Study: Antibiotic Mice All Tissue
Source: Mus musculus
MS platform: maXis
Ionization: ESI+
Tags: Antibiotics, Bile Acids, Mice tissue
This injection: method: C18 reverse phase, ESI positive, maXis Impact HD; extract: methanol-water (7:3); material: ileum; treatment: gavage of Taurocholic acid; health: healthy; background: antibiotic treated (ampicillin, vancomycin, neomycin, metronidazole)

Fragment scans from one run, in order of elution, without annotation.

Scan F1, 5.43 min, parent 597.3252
peak, Ion m/z, Height
1, 116.072, 56
2, 120.077, 58
3, 166.058, 64
4, 182.097, 61
5, 183.161, 55
6, 184.071, 101
7, 210.091, 259
8, 211.099, 55
9, 226.121, 80
10, 228.097, 60
11, 235.106, 54
12, 238.084, 999
13, 239.086, 119
14, 256.094, 85
15, 275.119, 53
16, 323.174, 147
17, 324.177, 83
18, 369.186, 89

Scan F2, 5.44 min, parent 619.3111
peak, Ion m/z, Height
1, 136.069, 107
2, 219.137, 100
3, 269.940, 127
4, 331.952, 177
5, 353.953, 104
6, 373.960, 96
7, 393.970, 280
8, 395.956, 74
9, 413.977, 214
10, 415.970, 95
11, 455.985, 275
12, 457.985, 89
13, 475.991, 245
14, 477.989, 579
15, 540.002, 999
16, 541.012, 83
17, 558.013, 478
18, 619.310, 144

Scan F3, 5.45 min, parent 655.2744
peak, Ion m/z, Height
1, 86.101, 49
2, 129.102, 25
3, 145.062, 25
4, 159.091, 36
5, 165.090, 49
6, 171.088, 24
7, 173.130, 24
8, 187.105, 34
9, 201.122, 25
10, 205.120, 34
11, 215.153, 29
12, 223.157, 30
13, 263.141, 62
14, 351.169, 31
15, 461.253, 49
16, 561.262, 26
17, 653.375, 26
18, 655.272, 999

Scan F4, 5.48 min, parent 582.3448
peak, Ion m/z, Height
1, 86.101, 70
2, 110.070, 64
3, 120.011, 137
4, 120.076, 65
5, 130.049, 206
6, 138.018, 96
7, 147.115, 60
8, 162.022, 999
9, 163.024, 117
10, 180.033, 240
11, 187.112, 59
12, 215.179, 117
13, 255.208, 102
14, 297.122, 346
15, 299.144, 116
16, 349.285, 170
17, 367.303, 88
18, 399.275, 83

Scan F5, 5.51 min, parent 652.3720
peak, Ion m/z, Height
1, 155.088, 65
2, 165.093, 151
3, 177.054, 72
4, 223.158, 97
5, 228.121, 75
6, 229.153, 111
7, 235.165, 64
8, 249.229, 72
9, 263.136, 999
10, 264.141, 184
11, 307.228, 67
12, 423.324, 79
13, 425.329, 83
14, 438.356, 96
15, 441.291, 69
16, 455.356, 111
17, 457.335, 77
18, 472.311, 66

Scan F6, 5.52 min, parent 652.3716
peak, Ion m/z, Height
1, 86.095, 86
2, 129.093, 79
3, 165.085, 301
4, 172.124, 82
5, 175.143, 83
6, 183.109, 84
7, 187.095, 90
8, 187.149, 101
9, 217.137, 84
10, 263.136, 999
11, 264.143, 114
12, 285.239, 77
13, 441.344, 114
14, 443.351, 130
15, 443.380, 85
16, 622.036, 81
17, 649.350, 149
18, 650.410, 84

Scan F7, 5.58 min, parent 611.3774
peak, Ion m/z, Height
1, 109.103, 169
2, 110.069, 164
3, 120.082, 175
4, 123.115, 162
5, 141.019, 435
6, 159.116, 280
7, 175.142, 238
8, 199.144, 160
9, 201.163, 205
10, 213.162, 213
11, 215.176, 170
12, 253.183, 297
13, 255.203, 484
14, 309.248, 190
15, 381.314, 999
16, 382.318, 300
17, 383.331, 298
18, 399.321, 256

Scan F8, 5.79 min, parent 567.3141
peak, Ion m/z, Height
1, 105.071, 41
2, 110.067, 45
3, 116.070, 130
4, 120.079, 41
5, 129.102, 40
6, 136.066, 45
7, 151.075, 177
8, 170.061, 57
9, 177.094, 40
10, 191.105, 39
11, 198.089, 634
12, 199.094, 139
13, 200.099, 39
14, 201.117, 40
15, 226.084, 999
16, 227.092, 132
17, 229.155, 60
18, 339.164, 59

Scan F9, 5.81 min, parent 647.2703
peak, Ion m/z, Height
1, 120.080, 65
2, 136.075, 49
3, 190.088, 123
4, 205.100, 52
5, 255.113, 100
6, 286.129, 56
7, 287.135, 56
8, 299.137, 999
9, 300.143, 183
10, 301.117, 133
11, 301.148, 67
12, 327.133, 86
13, 331.140, 49
14, 335.216, 83
15, 337.231, 153
16, 441.161, 135
17, 443.179, 81
18, 647.271, 227

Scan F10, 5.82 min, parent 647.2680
peak, Ion m/z, Height
1, 115.039, 57
2, 190.086, 93
3, 205.099, 51
4, 255.112, 129
5, 283.108, 49
6, 285.124, 54
7, 286.125, 69
8, 299.138, 999
9, 300.143, 280
10, 301.115, 87
11, 313.142, 47
12, 327.135, 135
13, 329.148, 110
14, 441.165, 111
15, 443.181, 106
16, 444.175, 46
17, 473.324, 68
18, 647.275, 108

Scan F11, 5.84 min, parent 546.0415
peak, Ion m/z, Height
1, 101.069, 83
2, 138.067, 52
3, 147.046, 111
4, 178.059, 76
5, 183.113, 66
6, 195.086, 67
7, 201.116, 50
8, 211.143, 52
9, 219.086, 52
10, 308.166, 69
11, 333.239, 999
12, 334.240, 224
13, 351.250, 552
14, 352.263, 117
15, 373.234, 542
16, 451.268, 51
17, 538.237, 54
18, 544.307, 74

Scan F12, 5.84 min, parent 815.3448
peak, Ion m/z, Height
1, 136.073, 62
2, 151.073, 132
3, 211.143, 69
4, 215.134, 94
5, 241.115, 82
6, 257.227, 66
7, 291.085, 75
8, 295.147, 63
9, 424.294, 126
10, 463.230, 100
11, 463.277, 999
12, 464.283, 255
13, 465.287, 63
14, 526.299, 61
15, 639.160, 62
16, 639.307, 780
17, 640.312, 117
18, 642.324, 61

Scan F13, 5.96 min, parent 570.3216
peak, Ion m/z, Height
1, 110.072, 65
2, 123.082, 79
3, 141.013, 88
4, 147.120, 78
5, 151.074, 999
6, 175.072, 234
7, 175.123, 98
8, 176.086, 96
9, 187.149, 96
10, 191.101, 319
11, 205.124, 70
12, 217.092, 103
13, 221.182, 68
14, 247.098, 124
15, 261.159, 68
16, 291.082, 84
17, 301.179, 64
18, 360.260, 97

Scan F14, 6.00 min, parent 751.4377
peak, Ion m/z, Height
1, 84.044, 38
2, 119.088, 27
3, 120.082, 42
4, 148.007, 93
5, 159.086, 35
6, 174.094, 22
7, 191.109, 38
8, 205.121, 23
9, 333.181, 25
10, 337.202, 32
11, 337.233, 48
12, 437.193, 999
13, 438.195, 440
14, 438.266, 26
15, 439.197, 46
16, 529.286, 22
17, 576.332, 108
18, 577.335, 25

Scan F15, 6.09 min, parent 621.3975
peak, Ion m/z, Height
1, 141.016, 121
2, 151.074, 93
3, 165.090, 169
4, 173.133, 76
5, 331.951, 76
6, 353.957, 69
7, 393.967, 158
8, 413.978, 70
9, 415.969, 179
10, 427.362, 124
11, 445.363, 157
12, 455.983, 301
13, 457.987, 74
14, 475.989, 228
15, 477.988, 322
16, 540.001, 999
17, 541.005, 106
18, 558.014, 365

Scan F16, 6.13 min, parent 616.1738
peak, Ion m/z, Height
1, 86.095, 106
2, 95.086, 73
3, 120.079, 64
4, 159.023, 107
5, 165.088, 165
6, 167.073, 62
7, 188.135, 48
8, 217.032, 94
9, 341.258, 49
10, 437.269, 112
11, 438.271, 80
12, 439.242, 69
13, 439.311, 58
14, 555.161, 60
15, 557.156, 350
16, 558.154, 108
17, 614.153, 101
18, 616.172, 999

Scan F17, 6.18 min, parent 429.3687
peak, Ion m/z, Height
1, 111.114, 61
2, 117.067, 55
3, 118.030, 31
4, 135.083, 37
5, 137.098, 102
6, 138.099, 32
7, 144.108, 31
8, 145.062, 31
9, 147.122, 50
10, 165.090, 999
11, 166.091, 106
12, 191.100, 37
13, 205.063, 32
14, 234.081, 32
15, 241.200, 31
16, 391.202, 33
17, 413.301, 31
18, 427.389, 35

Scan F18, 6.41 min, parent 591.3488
peak, Ion m/z, Height
1, 96.092, 72
2, 119.087, 79
3, 130.064, 135
4, 131.080, 88
5, 135.113, 85
6, 159.094, 83
7, 188.143, 612
8, 209.114, 74
9, 222.127, 482
10, 223.130, 222
11, 243.127, 88
12, 335.209, 999
13, 336.214, 474
14, 363.207, 346
15, 364.206, 92
16, 395.287, 83
17, 413.302, 135
18, 532.271, 84

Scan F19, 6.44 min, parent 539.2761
peak, Ion m/z, Height
1, 86.092, 39
2, 95.088, 42
3, 104.107, 693
4, 105.105, 56
5, 123.043, 42
6, 131.087, 42
7, 146.980, 474
8, 147.076, 40
9, 147.111, 52
10, 155.005, 64
11, 173.079, 39
12, 184.074, 261
13, 293.211, 41
14, 337.267, 246
15, 359.252, 46
16, 473.185, 45
17, 483.244, 999
18, 484.247, 48

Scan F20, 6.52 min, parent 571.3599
peak, Ion m/z, Height
1, 104.109, 111
2, 110.074, 29
3, 123.046, 31
4, 124.998, 100
5, 151.076, 35
6, 177.093, 39
7, 184.073, 999
8, 185.073, 97
9, 203.105, 29
10, 215.067, 32
11, 216.078, 95
12, 217.083, 410
13, 218.088, 87
14, 227.061, 35
15, 247.094, 290
16, 248.095, 28
17, 291.083, 73
18, 496.350, 104

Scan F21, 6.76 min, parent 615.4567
peak, Ion m/z, Height
1, 129.103, 30
2, 301.213, 181
3, 302.216, 34
4, 318.291, 21
5, 319.221, 999
6, 320.227, 117
7, 321.228, 24

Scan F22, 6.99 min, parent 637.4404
peak, Ion m/z, Height
1, 121.098, 37
2, 147.114, 40
3, 153.093, 49
4, 161.137, 40
5, 165.089, 67
6, 179.068, 72
7, 206.196, 33
8, 232.072, 33
9, 317.206, 999
10, 318.213, 201
11, 319.225, 100
12, 325.215, 76
13, 326.217, 33
14, 341.208, 87
15, 343.221, 319
16, 344.234, 63
17, 345.228, 48
18, 444.358, 35

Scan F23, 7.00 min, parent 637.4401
peak, Ion m/z, Height
1, 135.113, 43
2, 147.084, 47
3, 153.121, 40
4, 165.091, 167
5, 179.069, 56
6, 184.074, 41
7, 217.031, 38
8, 217.140, 36
9, 273.222, 35
10, 314.143, 35
11, 317.207, 999
12, 318.211, 366
13, 319.215, 44
14, 325.206, 40
15, 341.210, 74
16, 343.218, 337
17, 344.233, 65
18, 635.354, 67

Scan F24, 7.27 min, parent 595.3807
peak, Ion m/z, Height
1, 121.063, 60
2, 135.123, 68
3, 137.059, 999
4, 138.062, 184
5, 159.026, 72
6, 161.060, 119
7, 163.080, 74
8, 177.090, 591
9, 178.093, 134
10, 179.073, 74
11, 191.101, 124
12, 203.070, 249
13, 233.079, 131
14, 251.147, 62
15, 254.145, 62
16, 277.070, 89
17, 282.275, 108
18, 466.320, 65

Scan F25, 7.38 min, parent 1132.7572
peak, Ion m/z, Height
1, 104.106, 65
2, 106.112, 63
3, 184.079, 77
4, 524.368, 999
5, 525.369, 574
6, 526.362, 69
7, 546.284, 59
8, 546.355, 244
9, 547.343, 106
10, 606.269, 59
11, 622.009, 54

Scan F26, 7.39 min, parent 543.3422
peak, Ion m/z, Height
1, 86.095, 30
2, 104.107, 671
3, 146.982, 115
4, 184.071, 33
5, 341.306, 50
6, 342.309, 25
7, 487.274, 999
8, 488.275, 99
9, 506.351, 26

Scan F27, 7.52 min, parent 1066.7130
peak, Ion m/z, Height
1, 126.105, 68
2, 136.077, 171
3, 165.090, 985
4, 166.095, 137
5, 182.080, 655
6, 183.072, 105
7, 287.153, 75
8, 331.268, 74
9, 365.224, 64
10, 426.293, 221
11, 429.370, 487
12, 430.374, 295
13, 444.311, 999
14, 445.084, 63
15, 445.309, 156
16, 587.406, 86
17, 606.416, 63
18, 647.309, 65

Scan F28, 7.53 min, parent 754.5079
peak, Ion m/z, Height
1, 86.099, 63
2, 110.071, 62
3, 125.056, 79
4, 132.100, 293
5, 134.094, 52
6, 151.116, 65
7, 165.091, 157
8, 184.073, 999
9, 185.041, 66
10, 185.071, 56
11, 259.087, 55
12, 284.129, 61
13, 335.117, 63
14, 339.221, 74
15, 445.177, 66
16, 523.281, 59
17, 599.310, 61
18, 675.336, 62

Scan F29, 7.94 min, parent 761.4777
peak, Ion m/z, Height
1, 125.000, 24
2, 184.072, 999
3, 185.074, 108
4, 435.270, 25
5, 664.428, 41
6, 665.416, 21
7, 717.441, 23
8, 758.560, 21
9, 759.456, 35
10, 759.576, 23
11, 761.482, 516

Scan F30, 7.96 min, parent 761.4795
peak, Ion m/z, Height
1, 86.097, 29
2, 124.999, 31
3, 184.071, 999
4, 185.075, 79
5, 434.265, 23
6, 664.424, 31
7, 758.559, 30
8, 759.448, 22
9, 761.479, 873

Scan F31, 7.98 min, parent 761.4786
peak, Ion m/z, Height
1, 125.000, 20
2, 147.095, 22
3, 184.072, 999
4, 185.073, 91
5, 717.462, 23
6, 758.565, 25
7, 761.478, 311

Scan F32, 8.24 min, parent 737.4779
peak, Ion m/z, Height
1, 166.092, 9
2, 184.071, 52
3, 185.072, 11
4, 349.206, 14
5, 361.209, 10
6, 398.202, 20
7, 440.322, 9
8, 447.353, 15
9, 474.354, 9
10, 493.356, 9
11, 594.430, 22
12, 640.430, 105
13, 640.480, 13
14, 641.434, 18
15, 693.459, 39
16, 694.453, 17
17, 719.475, 16
18, 737.483, 999

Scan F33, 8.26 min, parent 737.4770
peak, Ion m/z, Height
1, 120.078, 26
2, 166.093, 15
3, 184.070, 118
4, 185.074, 16
5, 285.122, 21
6, 302.149, 18
7, 333.242, 17
8, 344.317, 20
9, 410.272, 27
10, 432.251, 18
11, 622.388, 17
12, 640.351, 16
13, 640.434, 41
14, 641.430, 42
15, 693.445, 23
16, 694.469, 24
17, 719.453, 20
18, 737.480, 999

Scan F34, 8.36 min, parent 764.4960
peak, Ion m/z, Height
1, 81.073, 63
2, 120.959, 49
3, 133.085, 77
4, 164.006, 85
5, 178.048, 63
6, 184.042, 77
7, 184.073, 999
8, 185.079, 72
9, 409.245, 50
10, 421.250, 55
11, 435.033, 52
12, 457.246, 50
13, 475.230, 49
14, 625.522, 52
15, 666.463, 52
16, 667.452, 51
17, 720.462, 50
18, 764.502, 208

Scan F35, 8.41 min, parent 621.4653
peak, Ion m/z, Height
1, 165.091, 81
2, 289.935, 87
3, 331.956, 136
4, 337.237, 376
5, 393.965, 376
6, 413.978, 175
7, 415.970, 193
8, 455.985, 132
9, 456.982, 118
10, 457.986, 115
11, 475.994, 268
12, 477.990, 462
13, 478.990, 102
14, 540.005, 999
15, 541.008, 177
16, 558.015, 420
17, 602.017, 81
18, 621.463, 638

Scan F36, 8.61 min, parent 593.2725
peak, Ion m/z, Height
1, 117.032, 35
2, 121.104, 32
3, 136.121, 35
4, 189.101, 31
5, 233.081, 36
6, 277.158, 34
7, 321.238, 44
8, 347.311, 38
9, 447.211, 57
10, 460.214, 111
11, 461.222, 45
12, 505.197, 39
13, 533.254, 364
14, 534.243, 113
15, 535.256, 61
16, 567.302, 35
17, 591.439, 97
18, 593.268, 999

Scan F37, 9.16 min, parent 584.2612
peak, Ion m/z, Height
1, 145.100, 22
2, 161.090, 37
3, 203.140, 35
4, 213.098, 71
5, 214.108, 27
6, 224.112, 26
7, 225.106, 36
8, 227.116, 97
9, 257.127, 23
10, 268.113, 25
11, 269.102, 41
12, 271.138, 48
13, 286.127, 210
14, 287.132, 42
15, 299.135, 999
16, 300.138, 175
17, 569.219, 22
18, 584.262, 26

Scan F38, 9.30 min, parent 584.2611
peak, Ion m/z, Height
1, 211.088, 23
2, 227.115, 25
3, 269.103, 27
4, 271.104, 36
5, 271.144, 22
6, 286.128, 174
7, 287.129, 45
8, 299.138, 999
9, 300.141, 168
10, 301.142, 34

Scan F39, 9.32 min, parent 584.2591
peak, Ion m/z, Height
1, 227.115, 52
2, 239.118, 20
3, 269.101, 41
4, 271.107, 24
5, 271.142, 28
6, 286.129, 285
7, 287.127, 36
8, 299.138, 999
9, 300.140, 205
10, 584.260, 24

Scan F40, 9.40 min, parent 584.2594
peak, Ion m/z, Height
1, 100.071, 30
2, 135.123, 34
3, 151.114, 34
4, 184.084, 31
5, 203.141, 34
6, 209.143, 35
7, 227.116, 32
8, 235.204, 46
9, 271.102, 47
10, 274.108, 32
11, 285.245, 80
12, 286.127, 286
13, 287.125, 81
14, 288.136, 54
15, 299.136, 999
16, 300.141, 228
17, 312.193, 30
18, 584.257, 184

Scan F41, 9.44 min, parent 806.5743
peak, Ion m/z, Height
1, 89.062, 74
2, 109.066, 28
3, 161.119, 26
4, 184.073, 999
5, 185.068, 101
6, 190.904, 36
7, 207.995, 104
8, 220.149, 28
9, 291.989, 27
10, 293.204, 31
11, 303.082, 35
12, 309.230, 26
13, 365.207, 29
14, 603.517, 33
15, 665.518, 29
16, 749.502, 34

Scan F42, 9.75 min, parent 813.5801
peak, Ion m/z, Height
1, 103.080, 62
2, 115.049, 59
3, 117.088, 132
4, 175.132, 93
5, 184.074, 999
6, 185.074, 206
7, 189.150, 63
8, 207.997, 65
9, 233.160, 75
10, 233.186, 88
11, 253.212, 96
12, 341.311, 87
13, 386.798, 75
14, 423.161, 72
15, 430.277, 56
16, 627.529, 128
17, 698.309, 59
18, 811.574, 65

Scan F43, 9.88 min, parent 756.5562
peak, Ion m/z, Height
1, 125.001, 36
2, 184.072, 999
3, 185.079, 32
4, 189.005, 33
5, 221.131, 31
6, 486.252, 39
7, 705.312, 40
8, 756.556, 603

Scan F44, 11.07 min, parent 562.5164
peak, Ion m/z, Height
1, 96.073, 55
2, 134.009, 58
3, 135.116, 57
4, 176.060, 73
5, 176.899, 55
6, 216.923, 62
7, 250.240, 55
8, 252.268, 101
9, 253.274, 62
10, 262.249, 165
11, 264.218, 69
12, 264.263, 999
13, 265.268, 204
14, 281.272, 61
15, 282.275, 135
16, 560.482, 104

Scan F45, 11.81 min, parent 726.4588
peak, Ion m/z, Height
1, 551.333, 23
2, 685.331, 55
3, 685.432, 999
4, 686.437, 419
5, 687.437, 106
6, 688.438, 20

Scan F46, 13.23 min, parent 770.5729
peak, Ion m/z, Height
1, 102.961, 63
2, 120.959, 68
3, 164.007, 60
4, 184.035, 71
5, 184.072, 999
6, 185.078, 58
7, 190.906, 59
8, 194.195, 69
9, 203.152, 64
10, 284.755, 67
11, 286.799, 60
12, 332.284, 87
13, 346.785, 60
14, 627.559, 112
15, 628.529, 73
16, 629.504, 120
17, 629.551, 255
18, 630.545, 97

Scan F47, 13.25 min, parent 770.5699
peak, Ion m/z, Height
1, 121.094, 73
2, 137.130, 66
3, 184.071, 999
4, 185.077, 63
5, 230.907, 58
6, 297.047, 50
7, 332.288, 52
8, 341.295, 95
9, 627.528, 56
10, 629.546, 272
11, 630.547, 122

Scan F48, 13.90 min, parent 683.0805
peak, Ion m/z, Height
1, 164.997, 50
2, 203.101, 46
3, 235.133, 45
4, 257.117, 42
5, 275.200, 47
6, 324.157, 50
7, 416.215, 47
8, 477.950, 50
9, 519.802, 53
10, 540.003, 102
11, 541.316, 48
12, 621.892, 157
13, 622.031, 999
14, 622.966, 63
15, 623.017, 107
16, 636.337, 42
